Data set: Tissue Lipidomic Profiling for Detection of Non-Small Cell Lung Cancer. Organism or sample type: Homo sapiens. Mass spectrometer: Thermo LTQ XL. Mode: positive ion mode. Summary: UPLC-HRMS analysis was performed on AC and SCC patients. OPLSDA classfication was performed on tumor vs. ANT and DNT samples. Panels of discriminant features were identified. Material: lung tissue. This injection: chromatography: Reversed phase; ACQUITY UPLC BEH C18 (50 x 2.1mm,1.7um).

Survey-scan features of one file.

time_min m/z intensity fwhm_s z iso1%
13.79 636.6229 2.4e6 14 1 36
13.79 668.6543 2.1e6 6 1 40
13.79 657.5815 1.6e6 6 - -
13.79 383.3303 1.5e6 10 - -
13.79 709.6446 1.3e6 19 - -
13.79 360.1497 1.3e6 22 - -
13.79 598.5765 1.2e6 14 - -
13.79 824.6997 1.2e6 8 - -
13.79 733.6449 1.1e6 9 - -
13.79 228.1957 1.0e6 26 - -
13.79 415.2111 9.6e5 9 - -
13.79 118.0864 9.4e5 29 - -
13.79 723.6582 9.0e5 11 - -
13.79 548.5401 8.4e5 26 - -
13.79 167.0126 8.2e5 11 - -
13.79 797.5895 6.5e5 10 - -
13.79 886.6523 6.2e5 8 - -
13.79 370.3551 5.0e5 11 - -
13.81 818.6622 7.9e6 6 1 60
13.81 760.6175 6.7e6 8 1 42
13.81 706.6809 5.5e6 5 - -
13.81 920.7074 2.7e6 7 1 54
13.81 1000.7648 1.4e6 6 - -
13.81 840.5738 1.1e6 29 - -
13.83 184.0684 8.5e5 24 - -
13.85 124.9999 6.3e6 20 - -
13.85 894.6910 3.6e6 12 - -
13.85 612.6075 2.5e6 16 - -
13.87 203.9220 7.6e6 14 2 15
13.87 815.0626 4.4e6 8 1 51
13.87 159.0414 4.3e6 10 - -
13.87 847.7251 1.4e6 17 - -
13.87 797.6896 1.3e6 20 - -
13.87 226.1200 1.3e6 20 - -
13.89 185.0572 4.1e6 18 - -
13.89 204.1729 3.1e6 15 - -
13.89 873.7508 2.7e6 14 1 49
13.89 956.7368 1.9e6 15 1 61
13.89 817.3582 1.7e6 12 - -
13.89 265.2716 1.1e6 14 - -
